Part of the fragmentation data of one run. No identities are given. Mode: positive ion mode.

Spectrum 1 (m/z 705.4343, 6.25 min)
| m/e | rel_int |
| :--- | :--- |
| 87.0430 | 47 |
| 89.0581 | 192 |
| 121.0638 | 39 |
| 133.0848 | 157 |
| 175.0929 | 38 |
| 177.1107 | 117 |
| 184.0708 | 130 |
| 221.1360 | 75 |
| 243.1486 | 59 |
| 247.2039 | 77 |
| 265.1651 | 41 |
| 291.2287 | 65 |
| 407.2044 | 36 |
| 694.4341 | 75 |
| 694.9346 | 64 |
| 702.9465 | 490 |
| 703.4488 | 361 |
| 705.4244 | 999 |

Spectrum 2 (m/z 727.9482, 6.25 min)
| m/e | rel_int |
| :--- | :--- |
| 89.0582 | 137 |
| 121.0616 | 49 |
| 133.0851 | 196 |
| 144.0778 | 51 |
| 175.0971 | 46 |
| 177.1116 | 200 |
| 221.1387 | 75 |
| 243.1515 | 47 |
| 247.2064 | 112 |
| 265.1622 | 48 |
| 291.2300 | 114 |
| 451.2284 | 53 |
| 716.4468 | 89 |
| 716.9420 | 81 |
| 724.9572 | 644 |
| 725.4598 | 606 |
| 725.9622 | 262 |
| 727.9387 | 999 |

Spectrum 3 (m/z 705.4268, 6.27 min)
| m/e | rel_int |
| :--- | :--- |
| 85.0996 | 37 |
| 87.0414 | 58 |
| 89.0585 | 141 |
| 133.0844 | 162 |
| 175.0951 | 41 |
| 177.1104 | 141 |
| 184.0723 | 131 |
| 221.1346 | 58 |
| 243.1479 | 42 |
| 247.2046 | 72 |
| 291.2302 | 83 |
| 407.1980 | 47 |
| 694.4337 | 54 |
| 694.9312 | 44 |
| 702.9448 | 482 |
| 703.4465 | 406 |
| 703.5718 | 41 |
| 705.4240 | 999 |

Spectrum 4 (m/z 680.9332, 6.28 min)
| m/e | rel_int |
| :--- | :--- |
| 89.0582 | 320 |
| 121.0639 | 112 |
| 131.0689 | 75 |
| 133.0849 | 462 |
| 147.0805 | 88 |
| 177.1120 | 184 |
| 199.1240 | 111 |
| 221.1383 | 165 |
| 247.2057 | 255 |
| 265.1654 | 77 |
| 291.2307 | 196 |
| 451.2278 | 81 |
| 669.9446 | 107 |
| 670.4445 | 94 |
| 672.4205 | 212 |
| 678.4551 | 297 |
| 678.9579 | 187 |
| 680.9327 | 999 |

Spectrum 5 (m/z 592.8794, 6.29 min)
| m/e | rel_int |
| :--- | :--- |
| 85.1030 | 198 |
| 89.0591 | 451 |
| 127.1466 | 241 |
| 133.0838 | 640 |
| 144.0751 | 172 |
| 165.0908 | 163 |
| 177.1094 | 343 |
| 188.1042 | 184 |
| 199.1246 | 255 |
| 221.1382 | 229 |
| 243.1491 | 210 |
| 247.2047 | 241 |
| 291.2281 | 326 |
| 582.3848 | 184 |
| 584.3663 | 372 |
| 584.8724 | 287 |
| 590.4042 | 189 |
| 592.8769 | 999 |

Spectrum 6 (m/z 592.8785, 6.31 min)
| m/e | rel_int |
| :--- | :--- |
| 85.1013 | 93 |
| 89.0579 | 471 |
| 124.0794 | 98 |
| 133.0850 | 669 |
| 149.0946 | 112 |
| 165.0884 | 130 |
| 177.1118 | 358 |
| 221.1386 | 131 |
| 247.2040 | 181 |
| 254.1428 | 97 |
| 291.2305 | 139 |
| 581.8848 | 158 |
| 584.3677 | 207 |
| 584.8640 | 125 |
| 585.3679 | 94 |
| 590.4022 | 175 |
| 590.9042 | 127 |
| 592.8807 | 999 |

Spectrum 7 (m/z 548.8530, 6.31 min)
| m/e | rel_int |
| :--- | :--- |
| 85.0992 | 507 |
| 87.0419 | 197 |
| 89.0580 | 999 |
| 121.0634 | 223 |
| 124.0785 | 194 |
| 127.1470 | 469 |
| 133.0847 | 663 |
| 155.0980 | 191 |
| 165.0934 | 194 |
| 177.1107 | 530 |
| 247.2031 | 260 |
| 254.1420 | 284 |
| 276.1525 | 185 |
| 291.2320 | 281 |
| 477.2687 | 347 |
| 540.3414 | 265 |
| 540.8451 | 434 |
| 548.8517 | 969 |

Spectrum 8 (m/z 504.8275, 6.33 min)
| m/e | rel_int |
| :--- | :--- |
| 85.0986 | 445 |
| 89.0584 | 871 |
| 121.0637 | 684 |
| 127.1467 | 557 |
| 133.0843 | 999 |
| 165.0867 | 331 |
| 166.0893 | 337 |
| 177.1093 | 454 |
| 188.1060 | 445 |
| 247.2039 | 203 |
| 248.2053 | 209 |
| 254.1430 | 278 |
| 291.2339 | 309 |
| 335.2571 | 228 |
| 433.2476 | 403 |
| 496.3107 | 654 |
| 496.8198 | 203 |
| 504.8274 | 955 |

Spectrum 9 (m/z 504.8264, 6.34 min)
| m/e | rel_int |
| :--- | :--- |
| 85.0989 | 327 |
| 89.0583 | 999 |
| 121.0641 | 702 |
| 127.1465 | 206 |
| 133.0831 | 678 |
| 147.0795 | 303 |
| 165.0894 | 281 |
| 177.1116 | 490 |
| 188.1039 | 268 |
| 209.1127 | 187 |
| 210.1130 | 343 |
| 221.1337 | 289 |
| 232.1286 | 338 |
| 247.2051 | 233 |
| 291.2328 | 190 |
| 433.2386 | 311 |
| 494.3355 | 257 |
| 496.3105 | 330 |

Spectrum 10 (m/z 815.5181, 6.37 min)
| m/e | rel_int |
| :--- | :--- |
| 89.0579 | 19 |
| 133.0876 | 8 |
| 134.0892 | 9 |
| 149.0948 | 11 |
| 184.0675 | 11 |
| 291.2307 | 10 |
| 729.3998 | 14 |
| 730.3994 | 13 |
| 794.5292 | 8 |
| 811.4084 | 15 |
| 811.5621 | 78 |
| 812.4091 | 21 |
| 812.4689 | 8 |
| 812.5552 | 28 |
| 813.0168 | 10 |
| 813.4178 | 12 |
| 813.5643 | 13 |
| 815.5128 | 999 |

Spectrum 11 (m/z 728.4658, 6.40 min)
| m/e | rel_int |
| :--- | :--- |
| 133.0848 | 38 |
| 139.0722 | 29 |
| 147.1151 | 37 |
| 184.0715 | 26 |
| 287.1459 | 39 |
| 425.2714 | 47 |
| 479.2455 | 38 |
| 485.2824 | 37 |
| 545.3173 | 38 |
| 605.3333 | 55 |
| 641.3549 | 45 |
| 642.3633 | 37 |
| 665.3524 | 151 |
| 666.3554 | 64 |
| 725.3690 | 488 |
| 725.9730 | 40 |
| 726.3761 | 213 |
| 728.4654 | 999 |

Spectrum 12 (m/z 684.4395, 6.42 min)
| m/e | rel_int |
| :--- | :--- |
| 133.0699 | 30 |
| 164.1008 | 22 |
| 171.0525 | 30 |
| 186.0903 | 31 |
| 214.1172 | 27 |
| 248.2100 | 24 |
| 259.1228 | 33 |
| 271.1557 | 23 |
| 419.2298 | 57 |
| 435.2121 | 28 |
| 438.1519 | 30 |
| 479.2602 | 23 |
| 597.3298 | 72 |
| 651.4084 | 23 |
| 680.9528 | 23 |
| 681.9302 | 59 |
| 682.3299 | 24 |
| 684.4377 | 999 |

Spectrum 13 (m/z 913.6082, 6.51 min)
| m/e | rel_int |
| :--- | :--- |
| 89.0601 | 32 |
| 133.0827 | 13 |
| 177.1066 | 27 |
| 610.3401 | 18 |
| 669.3671 | 20 |
| 789.4023 | 20 |
| 909.4454 | 38 |
| 909.4963 | 21 |
| 909.6531 | 87 |
| 909.9453 | 21 |
| 910.4445 | 70 |
| 910.6200 | 73 |
| 910.6692 | 53 |
| 911.4576 | 26 |
| 911.5277 | 16 |
| 911.5609 | 14 |
| 911.6201 | 23 |
| 913.6084 | 999 |

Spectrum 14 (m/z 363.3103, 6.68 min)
| m/e | rel_int |
| :--- | :--- |
| 85.0987 | 139 |
| 89.0582 | 618 |
| 97.0646 | 66 |
| 133.0847 | 671 |
| 151.0937 | 209 |
| 166.0849 | 73 |
| 169.1960 | 166 |
| 171.1391 | 73 |
| 177.1163 | 134 |
| 178.1090 | 63 |
| 195.1197 | 810 |
| 199.0643 | 68 |
| 213.2252 | 106 |
| 234.9378 | 98 |
| 257.2418 | 83 |
| 275.2625 | 66 |
| 361.1743 | 83 |
| 363.3066 | 999 |

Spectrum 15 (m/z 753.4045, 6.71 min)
| m/e | rel_int |
| :--- | :--- |
| 103.0485 | 71 |
| 131.0830 | 74 |
| 145.1028 | 70 |
| 155.0983 | 59 |
| 171.1184 | 62 |
| 175.1500 | 91 |
| 242.2864 | 68 |
| 453.2988 | 64 |
| 513.3125 | 102 |
| 573.3478 | 110 |
| 574.3472 | 94 |
| 633.3654 | 135 |
| 691.4073 | 62 |
| 693.3956 | 182 |
| 694.3892 | 107 |
| 751.4145 | 206 |
| 751.5243 | 658 |
| 753.4090 | 999 |

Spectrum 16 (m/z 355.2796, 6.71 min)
| m/e | rel_int |
| :--- | :--- |
| 77.0033 | 47 |
| 113.0743 | 40 |
| 166.1368 | 31 |
| 239.0891 | 33 |
| 296.1345 | 47 |
| 313.2918 | 102 |
| 324.0896 | 24 |
| 331.3001 | 151 |
| 342.8468 | 31 |
| 353.2329 | 42 |
| 355.2823 | 999 |

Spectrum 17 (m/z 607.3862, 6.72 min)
| m/e | rel_int |
| :--- | :--- |
| 83.0840 | 63 |
| 89.0568 | 268 |
| 133.0869 | 116 |
| 144.0764 | 89 |
| 155.0994 | 61 |
| 177.1091 | 157 |
| 188.1295 | 65 |
| 210.1220 | 91 |
| 345.2365 | 70 |
| 413.2764 | 88 |
| 451.2319 | 81 |
| 584.6778 | 65 |
| 596.3914 | 66 |
| 596.9060 | 68 |
| 604.3349 | 65 |
| 604.9048 | 210 |
| 605.4096 | 374 |
| 607.3867 | 999 |

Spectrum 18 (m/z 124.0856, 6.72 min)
| m/e | rel_int |
| :--- | :--- |
| 99.9234 | 28 |
| 113.9603 | 30 |
| 114.9689 | 57 |
| 124.0851 | 999 |

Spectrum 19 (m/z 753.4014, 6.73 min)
| m/e | rel_int |
| :--- | :--- |
| 99.0807 | 59 |
| 132.0914 | 60 |
| 133.0867 | 71 |
| 135.1143 | 62 |
| 157.1195 | 85 |
| 177.1073 | 77 |
| 221.1372 | 65 |
| 513.3154 | 116 |
| 573.3444 | 125 |
| 633.3625 | 170 |
| 634.3668 | 63 |
| 693.3182 | 62 |
| 693.3827 | 160 |
| 694.3694 | 82 |
| 749.4670 | 66 |
| 751.4279 | 332 |
| 751.5204 | 511 |
| 753.4033 | 999 |

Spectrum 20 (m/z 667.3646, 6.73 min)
| m/e | rel_int |
| :--- | :--- |
| 119.0766 | 79 |
| 135.0812 | 72 |
| 367.2557 | 112 |
| 367.2838 | 112 |
| 487.3074 | 191 |
| 544.3457 | 86 |
| 546.3777 | 79 |
| 547.3287 | 176 |
| 607.3340 | 162 |
| 608.3298 | 88 |
| 609.3535 | 97 |
| 646.9344 | 72 |
| 663.2444 | 68 |
| 663.4617 | 334 |
| 664.4734 | 518 |
| 665.3873 | 281 |
| 665.4736 | 193 |
| 667.3654 | 999 |

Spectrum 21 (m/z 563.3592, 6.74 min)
| m/e | rel_int |
| :--- | :--- |
| 85.0993 | 43 |
| 89.0583 | 113 |
| 102.0660 | 27 |
| 133.0849 | 121 |
| 177.1074 | 51 |
| 221.1397 | 44 |
| 223.1498 | 35 |
| 232.1282 | 37 |
| 271.2624 | 38 |
| 301.2175 | 29 |
| 333.1834 | 37 |
| 461.2739 | 34 |
| 552.3657 | 98 |
| 552.8727 | 45 |
| 560.8782 | 98 |
| 561.3224 | 32 |
| 561.3921 | 106 |
| 563.3614 | 999 |

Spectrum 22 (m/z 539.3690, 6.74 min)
| m/e | rel_int |
| :--- | :--- |
| 86.1033 | 128 |
| 87.0453 | 195 |
| 89.0583 | 837 |
| 133.0848 | 999 |
| 144.0767 | 197 |
| 155.0947 | 138 |
| 166.0870 | 176 |
| 177.1105 | 330 |
| 221.1355 | 120 |
| 227.2345 | 109 |
| 232.1292 | 375 |
| 254.1378 | 140 |
| 279.2002 | 130 |
| 345.2462 | 140 |
| 530.3561 | 340 |
| 530.8565 | 571 |
| 531.3634 | 164 |
| 539.3656 | 288 |

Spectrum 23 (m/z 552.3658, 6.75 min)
| m/e | rel_int |
| :--- | :--- |
| 89.0589 | 999 |
| 121.0976 | 179 |
| 133.0847 | 458 |
| 134.0853 | 153 |
| 144.0766 | 212 |
| 166.0847 | 202 |
| 183.2057 | 183 |
| 188.1034 | 332 |
| 232.1293 | 163 |
| 254.1443 | 305 |
| 299.2399 | 173 |
| 315.2819 | 163 |
| 519.3300 | 166 |
| 519.8549 | 159 |
| 549.3161 | 275 |
| 549.3491 | 441 |
| 549.8168 | 305 |
| 550.3502 | 216 |

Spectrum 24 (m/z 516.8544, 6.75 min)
| m/e | rel_int |
| :--- | :--- |
| 85.1001 | 186 |
| 89.0583 | 999 |
| 117.0891 | 128 |
| 133.0855 | 718 |
| 161.1157 | 131 |
| 166.0882 | 230 |
| 177.1106 | 526 |
| 210.1127 | 168 |
| 221.1371 | 128 |
| 265.1664 | 133 |
| 279.2062 | 131 |
| 301.2215 | 262 |
| 315.2928 | 113 |
| 414.7523 | 135 |
| 417.2386 | 358 |
| 508.3376 | 420 |
| 508.8423 | 418 |
| 516.8528 | 253 |

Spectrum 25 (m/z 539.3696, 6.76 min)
| m/e | rel_int |
| :--- | :--- |
| 89.0584 | 999 |
| 133.0838 | 675 |
| 155.1012 | 174 |
| 177.1078 | 455 |
| 188.1010 | 203 |
| 199.1211 | 295 |
| 210.1128 | 186 |
| 221.1355 | 220 |
| 232.1312 | 208 |
| 254.1458 | 360 |
| 367.2613 | 191 |
| 439.2546 | 319 |
| 527.8804 | 186 |
| 528.3798 | 203 |
| 530.3466 | 578 |
| 530.8530 | 189 |
| 531.3571 | 365 |
| 539.3657 | 614 |

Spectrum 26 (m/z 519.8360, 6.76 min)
| m/e | rel_int |
| :--- | :--- |
| 85.0995 | 63 |
| 89.0582 | 354 |
| 133.0835 | 214 |
| 144.0748 | 59 |
| 166.0887 | 93 |
| 177.1104 | 210 |
| 188.1016 | 111 |
| 221.1355 | 62 |
| 232.1321 | 57 |
| 333.1845 | 56 |
| 377.2136 | 54 |
| 417.2368 | 57 |
| 508.3436 | 143 |
| 508.8462 | 117 |
| 509.3432 | 61 |
| 516.8538 | 58 |
| 517.3595 | 101 |
| 519.8348 | 999 |

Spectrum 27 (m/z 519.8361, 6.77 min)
| m/e | rel_int |
| :--- | :--- |
| 85.1035 | 35 |
| 89.0582 | 207 |
| 131.0669 | 33 |
| 133.0847 | 128 |
| 177.1115 | 115 |
| 183.2094 | 38 |
| 188.1021 | 66 |
| 210.1151 | 60 |
| 221.1367 | 73 |
| 232.1277 | 71 |
| 254.1339 | 40 |
| 276.1520 | 35 |
| 417.2418 | 78 |
| 508.3433 | 125 |
| 508.8364 | 82 |
| 516.8530 | 118 |
| 517.3647 | 96 |
| 519.8342 | 999 |

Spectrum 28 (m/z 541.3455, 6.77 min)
| m/e | rel_int |
| :--- | :--- |
| 89.0579 | 39 |
| 117.0868 | 30 |
| 133.0823 | 55 |
| 144.0749 | 28 |
| 166.0899 | 34 |
| 177.1114 | 50 |
| 188.1026 | 49 |
| 210.1144 | 90 |
| 232.1261 | 45 |
| 243.1628 | 28 |
| 254.1414 | 27 |
| 323.2294 | 46 |
| 530.3506 | 66 |
| 530.8576 | 106 |
| 538.8708 | 103 |
| 539.3703 | 118 |
| 539.4698 | 33 |
| 541.3452 | 999 |

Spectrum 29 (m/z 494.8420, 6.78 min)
| m/e | rel_int |
| :--- | :--- |
| 85.1011 | 220 |
| 89.0581 | 999 |
| 117.0896 | 182 |
| 133.0840 | 915 |
| 144.0753 | 286 |
| 166.0888 | 257 |
| 177.1091 | 478 |
| 188.1024 | 343 |
| 210.1140 | 319 |
| 221.1387 | 221 |
| 232.1273 | 260 |
| 254.1401 | 388 |
| 395.2261 | 657 |
| 486.3260 | 740 |
| 486.8322 | 607 |
| 487.3408 | 224 |
| 493.3144 | 255 |
| 494.8429 | 368 |

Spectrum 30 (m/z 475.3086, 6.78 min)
| m/e | rel_int |
| :--- | :--- |
| 85.0991 | 25 |
| 89.0583 | 270 |
| 99.1149 | 27 |
| 127.1464 | 42 |
| 133.0830 | 162 |
| 144.0742 | 31 |
| 166.0930 | 47 |
| 177.1106 | 117 |
| 188.1020 | 75 |
| 199.1222 | 37 |
| 210.1128 | 28 |
| 232.1276 | 34 |
| 271.2530 | 25 |
| 373.2130 | 89 |
| 464.3195 | 64 |
| 464.8168 | 72 |
| 473.3484 | 40 |
| 475.3067 | 999 |

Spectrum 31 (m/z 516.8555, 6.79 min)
| m/e | rel_int |
| :--- | :--- |
| 85.0987 | 305 |
| 89.0580 | 421 |
| 113.1278 | 183 |
| 117.0905 | 382 |
| 133.0844 | 667 |
| 177.1088 | 317 |
| 188.1017 | 382 |
| 232.1289 | 325 |
| 276.1549 | 302 |
| 301.2163 | 305 |
| 375.2011 | 196 |
| 417.2353 | 397 |
| 417.7404 | 221 |
| 505.8657 | 305 |
| 508.3399 | 999 |
| 508.8438 | 421 |
| 509.3520 | 208 |
| 516.8542 | 768 |

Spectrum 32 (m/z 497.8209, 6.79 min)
| m/e | rel_int |
| :--- | :--- |
| 89.0584 | 308 |
| 133.0850 | 148 |
| 144.0712 | 52 |
| 166.0885 | 104 |
| 177.1106 | 118 |
| 188.1036 | 90 |
| 210.1126 | 80 |
| 232.1241 | 59 |
| 254.1414 | 68 |
| 276.1539 | 53 |
| 395.2260 | 119 |
| 395.7255 | 97 |
| 435.2715 | 58 |
| 486.3282 | 173 |
| 486.8299 | 84 |
| 495.2944 | 297 |
| 496.3017 | 62 |
| 497.8234 | 999 |

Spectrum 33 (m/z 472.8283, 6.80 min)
| m/e | rel_int |
| :--- | :--- |
| 83.0821 | 184 |
| 89.0582 | 999 |
| 127.1462 | 173 |
| 133.0836 | 851 |
| 155.0987 | 159 |
| 166.0890 | 379 |
| 177.1147 | 411 |
| 188.1002 | 305 |
| 210.1152 | 289 |
| 221.1389 | 225 |
| 232.1279 | 328 |
| 276.1583 | 270 |
| 373.2130 | 680 |
| 374.2191 | 226 |
| 461.8384 | 159 |
| 464.3157 | 848 |
| 464.8178 | 335 |
| 472.8308 | 163 |

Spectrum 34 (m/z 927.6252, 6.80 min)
| m/e | rel_int |
| :--- | :--- |
| 87.0423 | 10 |
| 89.0589 | 17 |
| 117.0869 | 12 |
| 133.0848 | 28 |
| 177.1080 | 12 |
| 505.3244 | 11 |
| 625.3625 | 13 |
| 805.4352 | 11 |
| 865.4653 | 25 |
| 906.6353 | 16 |
| 923.4926 | 14 |
| 923.5276 | 13 |
| 923.6772 | 88 |
| 924.5399 | 19 |
| 924.6739 | 36 |
| 925.4791 | 141 |
| 925.6744 | 13 |
| 927.6233 | 999 |

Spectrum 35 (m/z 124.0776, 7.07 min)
| m/e | rel_int |
| :--- | :--- |
| 82.0506 | 999 |
| 83.0573 | 999 |

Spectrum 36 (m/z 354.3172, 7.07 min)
| m/e | rel_int |
| :--- | :--- |
| 75.0256 | 330 |
| 107.0474 | 260 |
| 113.0746 | 260 |
| 129.0659 | 350 |
| 131.0895 | 250 |
| 145.0983 | 280 |
| 231.1714 | 280 |
| 237.2206 | 300 |
| 260.1050 | 230 |
| 264.2654 | 290 |
| 311.1867 | 270 |
| 313.2896 | 250 |
| 314.2983 | 450 |
| 331.2977 | 999 |
| 332.3096 | 320 |
| 335.2973 | 380 |
| 352.2356 | 300 |
| 354.3207 | 819 |

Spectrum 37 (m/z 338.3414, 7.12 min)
| m/e | rel_int |
| :--- | :--- |
| 93.0607 | 94 |
| 97.0617 | 120 |
| 107.0835 | 94 |
| 109.0987 | 100 |
| 111.1187 | 74 |
| 121.0993 | 84 |
| 140.1149 | 100 |
| 149.0926 | 107 |
| 166.0498 | 91 |
| 185.1671 | 100 |
| 211.2036 | 107 |
| 212.1971 | 71 |
| 215.1111 | 68 |
| 254.2420 | 103 |
| 304.3116 | 74 |
| 321.3154 | 162 |
| 336.1978 | 84 |
| 338.3371 | 999 |

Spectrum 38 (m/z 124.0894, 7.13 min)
| m/e | rel_int |
| :--- | :--- |
| 123.0882 | 57 |
| 124.0373 | 96 |
| 124.0854 | 999 |

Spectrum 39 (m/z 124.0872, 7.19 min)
| m/e | rel_int |
| :--- | :--- |
| 123.0921 | 125 |
| 124.0349 | 20 |
| 124.0854 | 999 |

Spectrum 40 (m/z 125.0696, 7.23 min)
| m/e | rel_int |
| :--- | :--- |
| 83.0594 | 999 |
| 84.9596 | 959 |

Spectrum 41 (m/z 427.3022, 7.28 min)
| m/e | rel_int |
| :--- | :--- |
| 120.0787 | 154 |
| 166.0843 | 282 |
| 167.0901 | 25 |
| 254.7496 | 12 |
| 369.3018 | 12 |
| 382.3187 | 14 |
| 427.3028 | 999 |

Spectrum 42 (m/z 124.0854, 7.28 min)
| m/e | rel_int |
| :--- | :--- |
| 84.0409 | 31 |
| 102.1405 | 39 |
| 107.0285 | 17 |
| 124.0858 | 999 |

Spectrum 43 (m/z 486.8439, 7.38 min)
| m/e | rel_int |
| :--- | :--- |
| 89.0578 | 904 |
| 124.0805 | 211 |
| 133.0841 | 999 |
| 155.1000 | 238 |
| 166.0863 | 262 |
| 177.1098 | 756 |
| 188.1036 | 697 |
| 210.1142 | 397 |
| 221.1406 | 257 |
| 232.1293 | 294 |
| 254.1391 | 259 |
| 299.2957 | 221 |
| 362.2205 | 335 |
| 373.2183 | 437 |
| 475.8545 | 397 |
| 478.3351 | 678 |
| 478.8384 | 235 |
| 486.8413 | 265 |

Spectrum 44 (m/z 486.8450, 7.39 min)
| m/e | rel_int |
| :--- | :--- |
| 85.1011 | 208 |
| 89.0580 | 999 |
| 122.0633 | 205 |
| 133.0835 | 757 |
| 144.0762 | 581 |
| 166.0908 | 215 |
| 177.1085 | 271 |
| 188.1024 | 657 |
| 210.1153 | 388 |
| 221.1420 | 252 |
| 232.1263 | 161 |
| 254.1426 | 225 |
| 373.2144 | 535 |
| 373.7190 | 364 |
| 374.2184 | 176 |
| 478.3309 | 633 |
| 478.8316 | 530 |
| 482.2564 | 225 |

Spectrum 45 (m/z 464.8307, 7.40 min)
| m/e | rel_int |
| :--- | :--- |
| 80.0529 | 171 |
| 83.0874 | 165 |
| 89.0582 | 999 |
| 102.0636 | 180 |
| 117.0900 | 195 |
| 133.0824 | 855 |
| 155.1018 | 201 |
| 166.0886 | 333 |
| 175.0985 | 162 |
| 177.1126 | 837 |
| 178.1167 | 213 |
| 210.1168 | 255 |
| 299.2949 | 171 |
| 351.2001 | 774 |
| 351.7050 | 333 |
| 437.2317 | 165 |
| 456.3213 | 663 |
| 456.8254 | 237 |

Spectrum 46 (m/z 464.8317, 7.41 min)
| m/e | rel_int |
| :--- | :--- |
| 85.0988 | 161 |
| 89.0583 | 727 |
| 90.0614 | 224 |
| 133.0867 | 523 |
| 166.0925 | 209 |
| 177.1095 | 500 |
| 188.1063 | 523 |
| 210.1155 | 350 |
| 232.1257 | 239 |
| 254.1425 | 185 |
| 337.7478 | 150 |
| 351.2008 | 999 |
| 351.7001 | 254 |
| 456.2678 | 161 |
| 456.3119 | 565 |
| 456.8235 | 165 |
| 457.3244 | 155 |
| 464.8322 | 170 |

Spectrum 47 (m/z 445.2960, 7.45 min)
| m/e | rel_int |
| :--- | :--- |
| 82.1082 | 28 |
| 86.1029 | 18 |
| 89.0567 | 48 |
| 111.0756 | 19 |
| 133.0828 | 74 |
| 177.1101 | 57 |
| 186.1140 | 18 |
| 188.1010 | 22 |
| 210.1157 | 30 |
| 221.1375 | 26 |
| 269.1329 | 20 |
| 340.2098 | 23 |
| 372.2011 | 21 |
| 416.7870 | 26 |
| 443.2661 | 25 |
| 443.3413 | 41 |
| 443.7826 | 25 |
| 445.2994 | 999 |

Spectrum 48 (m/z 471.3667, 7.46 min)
| m/e | rel_int |
| :--- | :--- |
| 83.0819 | 39 |
| 133.0843 | 34 |
| 137.1330 | 41 |
| 188.0540 | 37 |
| 188.0727 | 38 |
| 205.0924 | 126 |
| 206.0933 | 41 |
| 213.2341 | 41 |
| 235.9592 | 35 |
| 313.0415 | 49 |
| 355.2314 | 35 |
| 423.3222 | 54 |
| 451.7359 | 43 |
| 462.0973 | 38 |
| 468.3210 | 42 |
| 469.3106 | 99 |
| 469.3511 | 50 |
| 471.3615 | 999 |

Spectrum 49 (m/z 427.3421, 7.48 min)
| m/e | rel_int |
| :--- | :--- |
| 85.0282 | 578 |
| 117.0877 | 578 |
| 174.9156 | 316 |
| 193.0668 | 403 |
| 193.1254 | 316 |
| 245.2246 | 298 |
| 293.2815 | 403 |
| 371.1448 | 280 |
| 424.7783 | 526 |
| 425.3042 | 999 |

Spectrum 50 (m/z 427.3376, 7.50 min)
| m/e | rel_int |
| :--- | :--- |
| 98.9824 | 88 |
| 244.7649 | 133 |
| 276.0187 | 95 |
| 300.8011 | 58 |
| 369.2549 | 65 |
| 381.7747 | 88 |
| 422.8904 | 65 |
| 424.4550 | 99 |
| 425.2865 | 900 |
| 427.3373 | 999 |

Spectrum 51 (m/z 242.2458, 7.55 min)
| m/e | rel_int |
| :--- | :--- |
| 81.0678 | 107 |
| 85.0972 | 78 |
| 86.1033 | 48 |
| 107.0820 | 59 |
| 109.1009 | 55 |
| 242.2470 | 999 |

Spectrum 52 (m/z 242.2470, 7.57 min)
| m/e | rel_int |
| :--- | :--- |
| 83.0865 | 82 |
| 85.0981 | 72 |
| 155.0584 | 57 |
| 177.1592 | 69 |
| 181.9249 | 45 |
| 183.1859 | 59 |
| 212.1134 | 62 |
| 242.2451 | 999 |

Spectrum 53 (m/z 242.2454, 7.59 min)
| m/e | rel_int |
| :--- | :--- |
| 77.0021 | 118 |
| 85.1012 | 201 |
| 97.1039 | 122 |
| 97.9922 | 106 |
| 111.1151 | 72 |
| 160.1014 | 80 |
| 182.1802 | 95 |
| 239.9229 | 65 |
| 242.2459 | 999 |

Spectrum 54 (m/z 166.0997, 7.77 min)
| m/e | rel_int |
| :--- | :--- |
| 108.0637 | 49 |
| 124.0485 | 68 |
| 124.0850 | 999 |
| 125.0726 | 75 |

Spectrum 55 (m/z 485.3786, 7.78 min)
| m/e | rel_int |
| :--- | :--- |
| 87.0450 | 114 |
| 125.0962 | 73 |
| 127.1468 | 66 |
| 166.0918 | 139 |
| 198.1602 | 135 |
| 290.2553 | 94 |
| 308.9344 | 66 |
| 310.1705 | 94 |
| 319.2285 | 80 |
| 366.7682 | 146 |
| 402.2001 | 135 |
| 424.0861 | 69 |
| 427.1355 | 66 |
| 437.3715 | 80 |
| 439.3359 | 69 |
| 483.2410 | 104 |
| 483.3348 | 90 |
| 485.3768 | 999 |

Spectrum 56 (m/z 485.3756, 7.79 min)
| m/e | rel_int |
| :--- | :--- |
| 89.0547 | 55 |
| 99.0833 | 69 |
| 135.1147 | 65 |
| 152.9825 | 61 |
| 175.0654 | 49 |
| 222.0705 | 57 |
| 227.2352 | 39 |
| 273.7252 | 49 |
| 354.0714 | 37 |
| 381.3351 | 47 |
| 433.8442 | 41 |
| 451.0723 | 67 |
| 469.3245 | 43 |
| 473.3218 | 53 |
| 483.2204 | 55 |
| 483.2817 | 41 |
| 483.3261 | 478 |
| 485.3799 | 999 |

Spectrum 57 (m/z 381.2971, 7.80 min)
| m/e | rel_int |
| :--- | :--- |
| 95.0859 | 49 |
| 109.0994 | 195 |
| 138.9839 | 87 |
| 180.1019 | 39 |
| 189.0759 | 41 |
| 195.1279 | 53 |
| 239.2303 | 59 |
| 244.2143 | 51 |
| 303.3016 | 35 |
| 338.3391 | 97 |
| 363.3170 | 41 |
| 364.2771 | 37 |
| 365.3374 | 37 |
| 379.2880 | 136 |
| 381.2935 | 999 |

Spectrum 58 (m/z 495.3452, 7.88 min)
| m/e | rel_int |
| :--- | :--- |
| 97.1022 | 69 |
| 98.9815 | 146 |
| 133.0834 | 270 |
| 183.1071 | 79 |
| 199.1199 | 62 |
| 240.1964 | 58 |
| 272.1940 | 69 |
| 281.1048 | 55 |
| 298.2777 | 58 |
| 301.2141 | 62 |
| 311.2912 | 520 |
| 312.2984 | 104 |
| 380.1953 | 55 |
| 440.6918 | 55 |
| 450.3004 | 60 |
| 468.1382 | 60 |
| 493.3569 | 134 |
| 495.3391 | 999 |

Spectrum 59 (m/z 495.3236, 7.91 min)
| m/e | rel_int |
| :--- | :--- |
| 89.0583 | 78 |
| 98.9819 | 114 |
| 102.0659 | 36 |
| 133.0822 | 151 |
| 159.0994 | 35 |
| 162.9026 | 36 |
| 164.1021 | 44 |
| 177.1141 | 35 |
| 177.1591 | 32 |
| 199.1228 | 40 |
| 241.1427 | 33 |
| 267.1704 | 54 |
| 267.2736 | 51 |
| 311.2940 | 408 |
| 312.2970 | 76 |
| 435.3632 | 45 |
| 450.9413 | 35 |
| 495.3269 | 999 |

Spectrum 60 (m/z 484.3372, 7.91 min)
| m/e | rel_int |
| :--- | :--- |
| 81.0322 | 517 |
| 81.0653 | 219 |
| 89.0581 | 359 |
| 115.1173 | 272 |
| 180.1120 | 228 |
| 234.0960 | 210 |
| 254.1477 | 359 |
| 256.1299 | 263 |
| 265.2286 | 350 |
| 272.1926 | 289 |
| 272.2666 | 202 |
| 289.1621 | 289 |
| 301.2608 | 193 |
| 311.2934 | 999 |
| 312.3004 | 508 |
| 393.3903 | 350 |
| 402.1843 | 202 |
| 481.2480 | 228 |

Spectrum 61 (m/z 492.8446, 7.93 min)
| m/e | rel_int |
| :--- | :--- |
| 89.0558 | 539 |
| 95.0839 | 276 |
| 155.0999 | 539 |
| 171.0645 | 241 |
| 241.1052 | 344 |
| 267.2626 | 436 |
| 293.7928 | 207 |
| 294.2459 | 218 |
| 311.2992 | 999 |
| 312.2971 | 746 |
| 353.2138 | 230 |
| 404.1242 | 241 |
| 415.2623 | 299 |
| 435.3457 | 276 |
| 439.2018 | 207 |
| 457.8155 | 253 |
| 488.7401 | 253 |
| 490.3000 | 253 |

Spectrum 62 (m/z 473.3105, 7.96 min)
| m/e | rel_int |
| :--- | :--- |
| 89.0557 | 74 |
| 98.9809 | 89 |
| 133.0813 | 54 |
| 137.1275 | 62 |
| 163.9083 | 54 |
| 195.1069 | 77 |
| 207.1674 | 68 |
| 237.2187 | 92 |
| 307.1079 | 68 |
| 311.2908 | 211 |
| 312.2957 | 110 |
| 390.2055 | 62 |
| 393.9150 | 65 |
| 421.9951 | 116 |
| 428.3600 | 59 |
| 452.6859 | 65 |
| 471.3296 | 461 |
| 473.3148 | 999 |

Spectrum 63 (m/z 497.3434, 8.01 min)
| m/e | rel_int |
| :--- | :--- |
| 116.9919 | 28 |
| 173.8722 | 27 |
| 179.1076 | 43 |
| 184.0649 | 34 |
| 184.8888 | 25 |
| 267.1729 | 28 |
| 361.6794 | 27 |
| 431.7513 | 35 |
| 435.3559 | 24 |
| 449.3867 | 47 |
| 451.6740 | 25 |
| 457.3369 | 26 |
| 487.4011 | 26 |
| 494.5619 | 92 |
| 495.2725 | 39 |
| 495.3404 | 151 |
| 495.8287 | 30 |
| 497.3436 | 999 |

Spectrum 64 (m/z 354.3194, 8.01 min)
| m/e | rel_int |
| :--- | :--- |
| 77.0035 | 169 |
| 79.0205 | 59 |
| 95.0146 | 91 |
| 95.0842 | 78 |
| 113.0792 | 134 |
| 117.0740 | 78 |
| 131.0898 | 96 |
| 137.0972 | 75 |
| 245.2222 | 62 |
| 272.2441 | 88 |
| 295.2813 | 102 |
| 297.1768 | 64 |
| 313.3058 | 121 |
| 331.3043 | 999 |
| 331.9153 | 91 |
| 332.3051 | 230 |
| 333.3020 | 86 |
| 354.3214 | 273 |

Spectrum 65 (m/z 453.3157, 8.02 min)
| m/e | rel_int |
| :--- | :--- |
| 97.1017 | 51 |
| 98.9828 | 224 |
| 112.1223 | 97 |
| 133.0824 | 73 |
| 157.1220 | 38 |
| 184.1775 | 44 |
| 299.1690 | 66 |
| 331.0659 | 40 |
| 397.1713 | 62 |
| 419.3479 | 40 |
| 435.3654 | 35 |
| 451.4163 | 38 |
| 453.3218 | 999 |

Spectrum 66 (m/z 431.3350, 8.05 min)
| m/e | rel_int |
| :--- | :--- |
| 98.9817 | 274 |
| 120.0807 | 242 |
| 121.0829 | 59 |
| 135.0850 | 57 |
| 166.0474 | 83 |
| 166.0862 | 199 |
| 167.0882 | 53 |
| 179.1772 | 47 |
| 283.2602 | 42 |
| 299.2676 | 66 |
| 311.2941 | 999 |
| 312.3007 | 195 |
| 373.3150 | 44 |
| 429.3025 | 87 |
| 429.3622 | 47 |

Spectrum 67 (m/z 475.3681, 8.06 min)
| m/e | rel_int |
| :--- | :--- |
| 103.0442 | 68 |
| 129.0529 | 78 |
| 168.0295 | 48 |
| 195.1349 | 73 |
| 197.1901 | 109 |
| 209.0989 | 68 |
| 285.2809 | 119 |
| 286.2830 | 63 |
| 298.2233 | 73 |
| 304.2719 | 56 |
| 311.2577 | 142 |
| 311.2967 | 999 |
| 312.2968 | 263 |
| 399.3500 | 94 |
| 419.2233 | 51 |
| 473.3219 | 104 |
| 473.3481 | 109 |
| 473.8121 | 61 |

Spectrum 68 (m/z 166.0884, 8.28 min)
| m/e | rel_int |
| :--- | :--- |
| 84.0418 | 100 |
| 123.0878 | 68 |
| 124.0863 | 999 |
| 125.0694 | 53 |
| 125.0848 | 96 |
| 148.0864 | 78 |

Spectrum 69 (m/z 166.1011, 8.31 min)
| m/e | rel_int |
| :--- | :--- |
| 83.0625 | 68 |
| 84.0449 | 205 |
| 85.0463 | 96 |
| 109.0996 | 78 |
| 123.0782 | 81 |
| 124.0855 | 999 |
| 125.0706 | 128 |
| 125.0915 | 128 |
| 138.1065 | 59 |
| 149.0856 | 90 |

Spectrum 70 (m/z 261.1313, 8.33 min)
| m/e | rel_int |
| :--- | :--- |
| 83.0460 | 76 |
| 149.0585 | 70 |
| 161.0993 | 105 |
| 213.8756 | 108 |
| 220.8730 | 118 |
| 259.1039 | 99 |
| 261.1305 | 999 |

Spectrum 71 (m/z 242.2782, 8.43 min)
| m/e | rel_int |
| :--- | :--- |
| 85.0988 | 685 |
| 91.0541 | 999 |
| 125.0815 | 599 |
| 184.1679 | 656 |
| 210.0850 | 571 |

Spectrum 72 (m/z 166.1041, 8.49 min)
| m/e | rel_int |
| :--- | :--- |
| 123.0075 | 96 |
| 123.0852 | 58 |
| 124.0487 | 93 |
| 124.0849 | 999 |
| 125.0842 | 160 |
| 133.0744 | 67 |
| 134.0199 | 58 |
| 148.0838 | 171 |
| 150.0636 | 61 |

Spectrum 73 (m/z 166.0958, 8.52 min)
| m/e | rel_int |
| :--- | :--- |
| 84.0471 | 46 |
| 124.0858 | 573 |
| 125.0662 | 31 |
| 138.0897 | 42 |
| 148.0849 | 50 |
| 166.0955 | 999 |

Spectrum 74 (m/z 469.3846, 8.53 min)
| m/e | rel_int |
| :--- | :--- |
| 84.0796 | 22 |
| 98.9851 | 19 |
| 137.0565 | 26 |
| 139.1081 | 25 |
| 239.2316 | 22 |
| 240.1081 | 20 |
| 252.2694 | 19 |
| 266.9723 | 20 |
| 279.0047 | 25 |
| 346.2487 | 26 |
| 413.2779 | 17 |
| 426.0175 | 17 |
| 466.4965 | 41 |
| 466.5325 | 65 |
| 467.3033 | 68 |
| 467.5143 | 38 |
| 467.5425 | 34 |
| 469.3846 | 999 |

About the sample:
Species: Homo sapiens
Mass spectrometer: maXis
Study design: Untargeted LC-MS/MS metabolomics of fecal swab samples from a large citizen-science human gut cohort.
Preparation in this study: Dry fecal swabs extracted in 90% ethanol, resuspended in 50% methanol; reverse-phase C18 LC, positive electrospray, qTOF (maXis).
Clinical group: unhealthy (not otherwise specified)
Material: feces
Extract: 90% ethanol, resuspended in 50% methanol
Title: AmericanGut3K dataset
Accession: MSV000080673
